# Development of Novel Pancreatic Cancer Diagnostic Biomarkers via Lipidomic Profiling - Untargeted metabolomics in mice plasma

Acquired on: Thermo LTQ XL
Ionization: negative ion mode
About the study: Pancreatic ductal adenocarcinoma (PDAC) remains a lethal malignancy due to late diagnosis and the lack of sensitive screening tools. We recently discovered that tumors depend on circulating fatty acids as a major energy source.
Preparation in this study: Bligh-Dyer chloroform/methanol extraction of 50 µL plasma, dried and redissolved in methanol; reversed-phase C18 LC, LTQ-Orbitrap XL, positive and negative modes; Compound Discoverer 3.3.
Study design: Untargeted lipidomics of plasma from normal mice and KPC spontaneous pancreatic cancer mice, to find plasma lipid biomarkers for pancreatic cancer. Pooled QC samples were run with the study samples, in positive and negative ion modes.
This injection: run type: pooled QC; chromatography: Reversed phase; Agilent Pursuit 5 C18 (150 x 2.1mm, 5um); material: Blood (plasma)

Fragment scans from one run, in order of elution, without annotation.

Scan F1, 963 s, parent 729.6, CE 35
321.1	4
389.0	1
456.8	1
461.9	2
463.5	2
524.7	2
547.9	1
592.2	4
593.4	4
615.9	1
660.8	14
661.9	13
663.0	5
683.0	12
683.9	100
684.7	12
685.8	9
687.0	2
696.7	1

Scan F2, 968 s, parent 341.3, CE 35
127.2	13
157.1	43
164.1	32
171.2	17
175.3	11
183.1	13
184.0	11
199.2	39
200.0	14
202.1	8
211.5	34
224.2	14
225.1	11
227.7	60
229.2	15
231.0	20
238.0	10
252.3	17
269.0	54
271.1	11
272.8	100
274.2	11
278.3	20
279.2	85
295.4	81
297.5	91
298.4	19
299.3	12
305.3	25
310.3	29
311.3	25
320.8	16
322.5	59
323.3	58
326.1	22

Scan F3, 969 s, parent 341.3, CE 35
113.0	23
126.9	11
157.0	6
179.2	9
199.2	12
205.0	11
212.1	8
223.1	10
229.5	9
237.4	5
251.2	22
253.3	12
263.1	14
267.1	28
269.1	8
272.4	51
273.3	42
275.3	28
279.4	22
281.2	25
283.2	14
295.3	74
296.2	29
297.6	100
298.3	22
299.4	23
309.4	12
314.2	6
322.6	17
323.6	16

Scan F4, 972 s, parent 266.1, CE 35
96.8	15
101.3	9
113.0	7
115.0	4
121.3	4
129.1	10
130.0	8
134.9	2
138.0	44
138.8	6
145.0	9
161.0	5
169.1	5
182.2	16
189.4	4
195.0	15
197.5	14
199.1	12
209.2	13
217.2	5
221.3	14
222.2	8
223.1	100
237.5	18
245.4	5
249.4	13

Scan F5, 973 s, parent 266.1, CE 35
93.1	11
96.8	18
113.0	23
127.1	31
128.9	29
130.0	18
138.0	83
141.0	19
149.2	10
153.0	11
161.1	18
164.9	21
180.7	7
181.9	49
193.1	19
195.0	13
196.9	89
198.6	54
199.2	70
202.1	5
203.7	10
205.1	19
207.2	6
208.3	6
217.2	39
218.2	15
219.3	5
221.1	100
223.2	77
225.4	4
233.1	12
237.1	39
238.2	6
249.2	5
252.3	5

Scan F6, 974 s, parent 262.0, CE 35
95.0	4
128.7	22
163.2	4
165.0	7
175.2	6
192.9	5
193.9	11
195.1	14
200.9	18
207.3	6
215.1	6
216.4	11
217.3	14
219.2	100
220.1	7
221.0	6
233.1	3
234.2	31
235.2	11
245.1	5
246.3	9

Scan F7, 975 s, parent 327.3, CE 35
143.3	8
147.1	6
169.9	6
183.1	15
190.8	41
195.4	4
199.0	12
201.1	6
211.3	8
213.3	8
228.1	18
229.2	28
241.2	20
251.1	9
252.3	21
255.5	16
258.4	64
259.3	35
263.1	23
265.3	50
266.0	6
267.5	7
269.2	5
281.2	53
282.4	100
283.3	87
284.3	16
285.5	8
287.4	8
295.3	5
297.4	19
298.4	31
299.0	10
308.3	55
309.2	93
310.1	6

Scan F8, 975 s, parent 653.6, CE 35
341.6	1
349.4	1
380.8	1
394.1	1
395.7	2
468.9	3
473.0	2
516.9	3
518.8	3
569.0	5
584.7	4
585.4	2
592.8	1
606.8	9
607.9	100
608.8	12
616.7	1

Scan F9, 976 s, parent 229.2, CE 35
92.8	37
106.7	4
109.2	7
110.8	10
114.9	27
125.0	4
141.3	8
160.1	45
161.2	10
162.9	16
167.0	100
169.0	20
171.9	3
183.2	81
184.2	11
185.0	59
186.2	22
187.2	13
192.9	5
195.1	7
197.2	9
199.0	7
200.0	26
201.1	41
210.0	19
211.1	63
212.0	9
229.1	55

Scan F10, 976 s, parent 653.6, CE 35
295.6	2
374.8	2
391.0	1
397.7	1
427.4	1
451.3	1
517.1	1
518.8	2
584.8	3
585.5	2
607.7	100
608.8	9

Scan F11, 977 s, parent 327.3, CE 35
123.9	9
154.2	6
158.8	5
183.2	6
183.9	9
191.0	33
199.0	18
227.2	6
238.9	5
253.1	7
256.8	17
257.4	13
258.8	86
260.0	74
267.4	22
269.4	7
271.4	7
281.5	90
282.3	37
283.3	100
284.2	67
285.1	8
295.1	33
309.4	26
313.1	9

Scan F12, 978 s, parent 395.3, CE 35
126.8	2
157.2	1
196.9	2
225.4	2
227.3	1
240.1	4
257.9	1
259.2	3
290.1	3
293.4	2
294.2	3
295.5	7
307.5	2
311.5	5
324.3	2
325.5	7
326.5	18
327.3	100
328.5	17
334.4	6
335.3	11
336.5	2
349.4	17
350.6	21
351.5	6
362.4	1
377.6	1
378.7	3
380.4	2
